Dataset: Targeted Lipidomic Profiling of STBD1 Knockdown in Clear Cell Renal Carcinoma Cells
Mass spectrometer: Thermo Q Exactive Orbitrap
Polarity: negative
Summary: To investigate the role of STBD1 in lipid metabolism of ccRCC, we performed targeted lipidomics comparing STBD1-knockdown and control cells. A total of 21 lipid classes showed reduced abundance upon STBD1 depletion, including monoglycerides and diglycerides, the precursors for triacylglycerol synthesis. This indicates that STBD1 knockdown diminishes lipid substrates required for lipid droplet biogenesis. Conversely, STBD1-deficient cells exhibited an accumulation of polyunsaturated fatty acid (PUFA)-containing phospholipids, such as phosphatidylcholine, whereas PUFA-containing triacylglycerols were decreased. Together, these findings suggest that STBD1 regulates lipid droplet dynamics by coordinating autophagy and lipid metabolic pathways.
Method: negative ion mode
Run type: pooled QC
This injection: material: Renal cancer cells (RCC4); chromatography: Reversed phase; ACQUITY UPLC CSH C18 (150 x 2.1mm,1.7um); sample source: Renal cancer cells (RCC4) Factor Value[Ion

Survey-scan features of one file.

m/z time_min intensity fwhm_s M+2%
575.8635 3.95 1.8e4 13 -
592.8377 3.95 1.8e4 11 -
275.8797 3.95 1.7e4 13 -
233.9305 3.95 1.6e4 18 -
225.1494 3.95 1.6e4 19 -
560.8856 3.95 1.6e4 22 -
730.8128 3.95 1.6e4 13 -
229.1081 3.95 1.5e4 35 -
241.9463 3.95 1.5e4 9 -
232.9145 3.95 1.5e4 13 -
602.8496 3.95 1.5e4 18 -
634.8234 3.95 1.5e4 22 -
462.8793 3.98 3.9e4 24 -
594.8377 3.98 3.1e4 13 -
786.8433 3.98 2.0e4 27 -
498.9151 3.98 1.9e4 20 -
457.3171 3.98 1.5e4 16 -
212.9106 4.03 1.5e4 13 -
416.1431 4.06 2.5e4 8 -
402.1453 4.06 2.4e4 7 -
426.1721 4.09 1.8e5 11 -
410.1770 4.09 1.4e5 11 -
646.4280 4.09 2.7e4 5 -
379.1797 4.09 2.4e4 13 -
355.0893 4.09 1.8e4 11 -
455.3188 4.11 5.8e4 11 -
675.4051 4.11 4.4e4 10 -
706.1862 4.11 3.8e4 10 -
424.2291 4.11 2.6e4 8 -
483.2233 4.11 2.5e4 10 -
700.1694 4.11 2.1e4 6 -
517.1862 4.11 2.0e4 8 -
722.5995 4.14 1.8e5 6 -
791.5838 4.14 1.8e5 8 10
808.5742 4.14 1.6e5 8 -
440.2239 4.14 1.1e5 11 -
281.2487 4.14 8.2e4 10 -
457.2982 4.14 6.2e4 10 -
1470.1824 4.14 5.5e4 6 -
905.5620 4.14 4.7e4 8 -
807.5780 4.14 4.2e4 6 -
790.5870 4.14 4.2e4 8 -
397.1690 4.14 4.0e4 10 -
535.1818 4.14 3.9e4 8 -
781.5551 4.14 3.6e4 8 -
532.8665 4.14 3.4e4 26 -
473.2217 4.14 2.7e4 8 -
482.1662 4.14 2.7e4 13 -
519.1865 4.14 2.6e4 10 -
533.1814 4.14 2.3e4 8 -
646.8563 4.14 2.2e4 30 -
712.8389 4.14 2.1e4 24 -
456.3020 4.14 2.1e4 13 -
441.3033 4.14 2.1e4 10 -
254.9168 4.14 2.1e4 10 -
484.1630 4.14 2.0e4 10 -
456.2183 4.14 2.0e4 10 -
588.8466 4.14 1.7e4 13 -
260.8736 4.14 1.6e4 14 -
532.1825 4.14 1.6e4 6 -
282.8556 4.14 1.6e4 6 -
531.1847 4.14 1.6e4 6 -
516.1870 4.14 1.6e4 11 -
502.2238 4.14 1.6e4 8 -
373.0455 4.14 1.5e4 11 -
483.1696 4.14 1.5e4 10 -
860.5694 4.14 1.5e4 8 -
448.8607 4.14 1.5e4 13 -
457.2058 4.17 4.2e4 8 -
492.1948 4.17 2.5e4 11 -
570.2111 4.17 2.2e4 8 -
477.3146 4.17 1.9e4 11 -
514.2241 4.17 1.7e4 10 -
513.1878 4.17 1.6e4 8 -
529.1842 4.17 1.5e4 8 -
228.1604 4.17 1.5e4 20 -
733.3373 4.19 5.7e4 11 49
431.2987 4.19 4.7e4 11 -
697.3603 4.19 2.7e4 9 -
437.2850 4.19 2.0e4 10 -
581.3693 4.19 1.6e4 18 -
743.3661 4.22 6.0e4 9 20
502.2035 4.22 2.0e4 10 -
226.9627 4.42 1.5e4 32 -
370.2790 4.48 9.7e4 14 -
369.1744 4.50 1.6e4 9 -
492.3467 4.59 4.8e4 15 -
669.4594 4.70 1.6e4 9 -
515.3534 4.73 3.2e4 8 -
369.1742 4.76 3.1e4 10 -
414.1721 4.78 1.7e4 10 -
398.1771 4.78 1.5e4 9 -
221.8885 4.81 1.9e5 6 -
219.8914 4.81 1.9e5 6 -
206.7887 4.81 1.7e5 5 -
239.9492 4.81 1.6e5 6 -
225.8970 4.81 1.2e5 6 -
259.8162 4.81 8.5e4 6 -
394.8910 4.81 8.2e4 8 -
265.8510 4.81 7.8e4 6 -
